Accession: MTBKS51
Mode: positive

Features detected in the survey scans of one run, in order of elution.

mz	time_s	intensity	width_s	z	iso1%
419.230	560	6.7e1	9	-	-
404.212	561	6.8e1	5	-	-
242.291	561	1.1e2	31	-	-
389.198	561	3.6e1	3	-	-
182.989	565	3.9e1	2	-	-
141.968	566	7.4e1	8	-	-
154.995	567	5.3e1	2	-	-
111.988	569	4.2e1	4	-	-
182.981	572	4.4e1	10	-	-
184.990	578	4.9e1	5	-	-
111.987	578	4.4e1	19	-	-
141.965	581	8.5e1	40	-	-
102.016	581	3.5e1	13	-	-
182.977	586	4.1e1	5	-	-
159.971	586	3.8e1	9	-	-
149.960	589	4.0e1	22	-	-
325.246	591	4.1e1	6	-	-
182.984	591	5.5e1	10	-	-
100.511	593	3.7e1	11	-	-
184.994	593	4.1e1	14	-	-
100.512	594	3.5e1	107	-	-
182.986	599	5.0e1	5	-	-
191.186	602	4.3e1	23	-	-
135.121	603	4.1e1	7	-	-
337.240	603	3.5e1	9	-	-
111.989	604	4.0e1	20	-	-
154.996	606	4.9e1	18	-	-
171.998	606	3.5e1	21	-	-
346.302	607	8.8e1	17	-	-
376.307	610	3.6e1	5	-	-
390.328	613	6.0e1	16	-	-
184.995	613	4.0e1	5	-	-
111.988	616	3.6e1	15	-	-
139.993	618	4.6e1	49	-	-
354.292	623	5.7e1	9	-	-
149.958	623	3.6e1	3	-	-
184.989	624	4.7e1	9	-	-
141.966	626	7.8e1	46	-	-
346.300	626	4.7e1	8	-	-
390.321	629	3.6e1	9	-	-
354.296	640	4.7e1	6	-	-
130.013	641	7.4e1	96	-	-
154.991	642	4.9e1	7	-	-
102.019	646	3.6e1	7	-	-
354.290	647	5.1e1	8	-	-
186.966	651	9.7e1	5	-	-
111.524	653	4.1e1	57	-	-
149.958	656	4.3e1	7	-	-
186.965	660	7.9e1	5	-	-
141.965	661	8.1e1	21	-	-
115.970	662	3.7e1	43	-	-
184.993	665	4.9e1	42	-	-
154.994	669	5.0e1	8	-	-
186.966	670	9.1e1	22	-	-
128.957	673	5.4e1	25	-	-
143.969	676	3.5e1	7	-	-
158.009	682	9.8e1	10	-	-
186.968	685	8.4e1	6	-	-
110.022	687	6.9e1	335	-	-
139.994	687	5.9e1	64	-	-
335.290	688	3.6e1	5	-	-
154.996	691	4.6e1	12	-	-
335.284	692	4.3e1	5	-	-
186.969	696	8.7e1	4	-	-
128.957	697	4.5e1	24	-	-
186.964	698	7.8e1	9	-	-
130.015	699	5.6e1	4	-	-
158.009	700	9.1e1	106	-	-
184.992	702	6.2e1	28	-	-
335.286	702	4.3e1	5	-	-
149.961	703	4.5e1	5	-	-
410.350	710	3.6e1	6	-	-
186.968	710	8.3e1	20	-	-
454.380	711	4.9e1	4	-	-
396.339	711	4.4e1	6	-	-
149.960	712	4.0e1	8	-	-
410.355	713	5.1e1	4	-	-
485.393	713	4.9e1	9	-	-
366.324	713	4.4e1	6	-	-
184.991	713	6.5e1	5	-	-
573.441	714	3.9e1	13	-	-
441.369	715	4.1e1	4	-	-
401.290	715	3.8e1	10	-	-
616.466	719	5.4e1	18	-	-
423.337	719	3.7e1	15	-	-
586.459	719	3.7e1	11	-	-
441.360	719	3.6e1	3	-	-
366.336	720	5.8e1	5	-	-
141.989	722	3.7e1	4	-	-
498.402	722	7.9e1	27	-	-
485.388	722	4.6e1	6	-	-
184.990	723	5.8e1	5	-	-
141.964	724	6.1e1	5	-	-
542.429	724	5.4e1	20	-	-
335.284	725	7.8e1	16	-	-
379.309	726	6.1e1	13	-	-
616.461	727	6.2e1	6	-	-
396.338	728	7.8e1	18	-	-
616.470	728	6.2e1	4	1	36
572.439	729	1.1e2	14	-	-
542.436	729	5.3e1	6	1	40
529.424	729	4.6e1	11	-	-
186.972	729	8.4e1	7	-	-
366.329	730	6.4e1	3	-	-
573.451	730	3.5e1	8	-	-
542.426	731	5.6e1	13	1	35
379.308	731	7.5e1	7	-	-
528.413	732	1.6e2	27	1	30
440.362	732	1.4e2	33	-	-
379.313	732	5.9e1	21	-	-
182.979	733	6.0e1	9	-	-
467.360	733	3.8e1	9	-	-
423.337	734	5.3e1	8	-	-
380.332	734	4.2e1	4	-	-
424.365	734	3.8e1	4	-	-
410.353	734	8.5e1	29	-	-
454.376	734	8.4e1	23	-	-
335.287	734	7.2e1	10	-	-
423.345	734	4.5e1	7	-	-
335.283	735	8.4e1	11	-	-
401.292	735	4.7e1	16	-	-
143.967	735	4.2e1	15	-	-
441.362	735	3.9e1	9	-	-
128.957	736	3.7e1	28	-	-
141.003	736	3.5e1	11	-	-
380.336	737	5.0e1	7	-	-
454.373	738	6.6e1	6	-	-
600.465	739	3.6e1	8	-	-
572.445	740	5.6e1	3	-	-
366.326	740	4.6e1	6	-	-
528.413	741	7.1e1	13	-	-
182.976	742	5.9e1	14	-	-
141.000	742	4.4e1	11	-	-
141.966	743	6.6e1	10	-	-
572.441	743	4.2e1	5	-	-
335.290	744	5.0e1	6	-	-
556.447	744	3.9e1	7	-	-
512.410	745	3.8e1	5	-	-
396.342	747	4.1e1	11	-	-
572.436	747	5.3e1	10	-	-
600.473	747	4.2e1	6	-	-
130.971	747	4.1e1	7	-	-
396.335	747	3.7e1	8	-	-
186.973	749	7.8e1	19	-	-
366.330	749	4.4e1	8	-	-
440.365	750	7.1e1	7	-	-
556.441	750	5.4e1	10	-	-
143.966	750	4.7e1	16	-	-
556.443	753	4.8e1	3	-	-
572.452	755	3.9e1	12	-	-
410.353	755	5.2e1	10	-	-
143.966	757	4.7e1	15	-	-
141.989	757	4.0e1	4	-	-
528.420	757	5.4e1	9	1	40
440.359	759	6.0e1	8	-	-
186.978	760	7.9e1	3	-	-
484.385	760	7.3e1	15	-	-
279.166	760	5.4e1	25	-	-
512.414	761	5.8e1	6	1	46
141.965	761	5.4e1	9	-	-
130.012	761	3.6e1	8	-	-
454.377	762	4.6e1	14	-	-
205.093	762	4.2e1	12	-	-
149.028	762	1.4e2	25	-	-
512.420	762	5.9e1	18	-	-
468.393	762	5.1e1	18	-	-
410.353	763	4.0e1	9	-	-
115.970	764	3.6e1	99	-	-
154.982	765	5.9e1	8	-	-
141.000	765	4.2e1	9	-	-
141.986	766	4.5e1	6	-	-
182.974	767	7.2e1	14	-	-
424.365	767	3.9e1	8	-	-
139.994	768	8.6e1	60	-	-
410.359	768	4.8e1	16	1	45
101.076	768	3.9e1	5	-	-
149.961	768	3.9e1	10	-	-
186.974	769	7.1e1	8	-	-
556.435	769	3.7e1	5	-	-
154.985	770	5.3e1	5	-	-
440.366	771	6.4e1	6	-	-
112.522	772	4.1e1	27	-	-
130.013	774	4.2e1	37	-	-
468.388	774	5.5e1	14	-	-
102.511	774	3.5e1	45	-	-
186.985	775	5.7e1	6	-	-
223.992	775	4.6e1	4	-	-
396.340	775	4.5e1	12	-	-
182.973	776	8.3e1	23	-	-
484.389	776	6.9e1	15	-	-
440.361	776	5.3e1	4	-	-
143.965	776	4.7e1	12	-	-
600.474	776	3.6e1	5	-	-
149.959	777	5.2e1	72	-	-
154.977	779	4.5e1	3	-	-
158.968	780	7.1e1	44	-	-
556.436	780	5.0e1	9	-	-
528.422	780	5.0e1	10	-	-
454.384	780	4.1e1	6	-	-
512.411	781	5.2e1	11	-	-
335.284	782	4.2e1	20	-	-
440.362	783	4.6e1	5	-	-
141.990	783	4.6e1	10	-	-
556.437	784	3.5e1	8	-	-
141.964	786	6.7e1	25	-	-
366.328	787	4.2e1	7	-	-
614.481	788	4.3e1	11	-	-
454.381	789	4.2e1	7	-	-
410.358	789	4.8e1	13	-	-
528.415	790	5.6e1	11	-	-
102.511	790	3.9e1	79	-	-
165.991	790	4.1e1	9	-	-
424.366	791	4.5e1	7	-	-
154.978	794	5.6e1	11	-	-
165.990	794	3.7e1	7	-	-
482.400	794	3.6e1	5	-	-
186.978	794	6.2e1	5	-	-
468.371	794	4.3e1	7	-	-
141.989	795	5.1e1	8	-	-
556.435	796	4.1e1	4	-	-
614.489	796	3.8e1	12	-	-
101.076	796	5.7e1	10	-	-
158.010	796	4.9e1	7	-	-
526.428	797	4.7e1	8	-	-
528.420	797	4.7e1	7	-	-
468.386	797	5.2e1	6	-	-
366.328	797	4.4e1	4	-	-
614.478	799	4.5e1	5	-	-
340.360	799	3.7e1	7	-	-
141.965	800	5.3e1	5	-	-
366.320	800	4.1e1	3	-	-
165.989	801	3.7e1	2	-	-
223.992	802	5.8e1	5	-	-
410.356	802	5.0e1	4	-	-
396.347	802	4.6e1	4	-	-
526.431	802	5.7e1	14	-	-
512.418	803	4.3e1	5	1	45
658.512	803	3.9e1	11	-	-
498.406	803	3.6e1	10	-	-
528.412	803	5.9e1	4	-	-
340.366	805	4.5e1	16	-	-
154.973	805	4.5e1	9	-	-
396.350	805	3.8e1	3	-	-
165.992	805	3.8e1	5	-	-
438.388	805	4.6e1	7	-	-
165.994	805	4.1e1	13	-	-
454.371	806	3.9e1	4	-	-
141.991	807	6.3e1	11	-	-
396.341	808	4.4e1	6	-	-
468.394	808	3.9e1	11	-	-
570.459	808	5.5e1	26	-	-
440.363	809	6.0e1	33	-	-
454.377	809	5.0e1	23	-	-
186.988	810	5.9e1	4	-	-
182.969	811	1.0e2	26	-	-
556.436	811	4.0e1	3	-	-
366.327	812	4.4e1	13	-	-
154.971	812	3.9e1	9	-	-
790.586	812	3.8e1	12	-	-
572.449	813	4.1e1	16	-	-
115.971	813	3.8e1	7	-	-
639.282	813	3.7e1	9	-	-
408.366	814	3.8e1	3	-	-
186.984	815	6.8e1	7	-	-
165.991	815	3.8e1	19	-	-
182.968	816	1.0e2	6	-	-
153.960	816	3.9e1	5	-	-
498.406	816	3.8e1	9	-	-
403.236	816	3.7e1	5	-	-
639.288	816	3.5e1	3	-	-
614.493	817	6.5e1	5	-	-
425.387	817	3.5e1	6	-	-
422.381	818	3.8e1	17	-	-
658.510	819	6.2e1	11	-	-
143.966	819	6.7e1	37	-	-
454.381	819	5.3e1	6	-	-
512.410	819	4.3e1	5	-	-
141.963	820	5.9e1	12	-	-
158.008	820	4.3e1	13	-	-
791.589	821	4.1e1	10	-	-
703.539	822	4.1e1	13	-	-
408.360	822	3.5e1	9	-	-
614.489	823	8.1e1	4	-	-
186.981	823	7.0e1	5	-	-
141.966	823	4.7e1	6	-	-
572.456	824	4.7e1	4	-	-
452.410	824	4.1e1	9	-	-
834.603	824	5.6e1	8	-	-
102.133	824	3.7e1	5	-	-
410.362	825	6.6e1	13	-	-
528.418	825	6.3e1	26	-	-
182.967	825	1.1e2	7	-	-
834.614	825	6.5e1	15	-	-
513.456	825	3.7e1	5	-	-
153.963	825	3.5e1	4	-	-
143.964	826	6.2e1	7	-	-
556.443	826	5.3e1	6	-	-
396.347	826	4.8e1	12	-	-
149.958	826	4.6e1	24	-	-
454.380	827	4.6e1	3	-	-
436.394	827	3.6e1	6	-	-
424.380	827	7.6e1	9	-	-
143.967	827	7.0e1	10	-	-
154.979	828	4.9e1	3	-	-
498.404	828	3.9e1	9	-	-
158.968	828	5.2e1	14	-	-
394.349	829	4.5e1	7	-	-
464.424	829	3.6e1	11	-	-
616.482	829	3.5e1	4	-	-
791.590	830	3.7e1	9	-	-
223.992	830	8.2e1	5	-	-
243.894	830	3.6e1	3	-	-
512.417	831	5.1e1	26	-	-
482.414	831	7.2e1	12	-	-
659.520	831	4.7e1	5	-	-
614.491	832	1.1e2	6	-	-
703.529	832	5.3e1	4	1	50
600.469	832	4.6e1	8	-	-
366.328	833	4.5e1	6	-	-
412.391	833	3.6e1	12	-	-
410.366	833	6.6e1	6	-	-
615.487	833	4.9e1	6	-	-
450.408	833	4.2e1	6	-	-
165.991	833	3.8e1	26	-	-
366.322	833	3.5e1	3	-	-
658.507	834	1.3e2	7	-	-
702.536	834	1.2e2	48	-	-
746.562	834	1.1e2	25	-	-
716.559	834	3.5e1	2	-	-
186.985	834	7.6e1	18	-	-
528.414	834	6.0e1	4	-	-
440.362	835	6.0e1	8	-	-
834.616	835	5.0e1	4	-	-
335.283	835	3.5e1	4	-	-
424.388	835	7.3e1	7	-	-
703.544	836	5.7e1	14	-	-
141.963	836	4.9e1	7	-	-
426.411	836	3.5e1	4	-	-
628.502	836	3.5e1	4	-	-
396.342	836	4.8e1	8	-	-
512.415	836	4.3e1	6	-	-
790.585	837	8.1e1	39	-	-
450.406	837	3.7e1	3	-	-
498.400	837	4.5e1	8	-	-
422.375	838	4.4e1	11	-	-
746.557	838	1.0e2	19	1	46
410.355	838	6.8e1	3	-	-
465.404	838	4.9e1	3	-	-
496.438	839	6.1e1	3	-	-
466.433	839	3.7e1	7	-	-
526.436	839	1.1e2	7	-	-
440.372	839	7.0e1	6	-	-
703.531	840	5.8e1	4	1	40
154.972	840	4.5e1	7	-	-
448.395	840	4.1e1	20	-	-
371.109	841	7.0e1	11	-	-
141.989	841	5.9e1	27	-	-
115.969	841	4.9e1	76	-	-
522.500	841	4.2e1	3	-	-
144.989	841	3.6e1	4	-	-
619.445	841	3.6e1	3	-	-
394.352	842	4.3e1	5	-	-
113.970	842	4.2e1	53	-	-
149.030	842	4.1e1	11	-	-
243.892	842	3.9e1	15	-	-
223.072	842	3.7e1	5	-	-
526.429	842	1.1e2	4	-	-
297.089	842	5.4e1	10	-	-
445.127	843	8.8e1	11	1	44
496.419	843	6.9e1	3	-	-
615.489	843	6.5e1	13	-	-
450.415	843	6.3e1	10	-	-
527.440	843	5.5e1	9	-	-
396.343	843	4.9e1	6	-	-
760.573	843	4.3e1	13	-	-
510.504	843	3.9e1	5	-	-
463.134	843	5.2e1	9	-	-
480.444	843	3.6e1	7	-	-
423.343	844	3.8e1	4	-	-
438.395	845	1.0e2	17	-	-
540.445	845	4.7e1	3	-	-
834.607	845	4.7e1	6	-	-
484.390	845	8.2e1	34	-	-
149.033	845	3.5e1	3	-	-
526.433	846	1.2e2	5	1	47
410.357	846	6.9e1	5	-	-
556.443	846	5.0e1	9	-	-
443.342	846	3.7e1	7	-	-
522.495	846	3.5e1	4	-	-
445.120	846	8.2e1	5	-	-
113.020	846	6.4e1	65	-	-
454.383	846	6.0e1	9	-	-
141.962	846	4.6e1	10	-	-
614.487	847	1.5e2	22	-	-
658.511	847	1.4e2	55	-	-
483.419	847	5.3e1	4	-	-
154.975	847	4.4e1	6	-	-
564.536	847	3.7e1	3	-	-
494.177	847	4.8e1	4	1	40
145.959	847	4.2e1	38	-	-
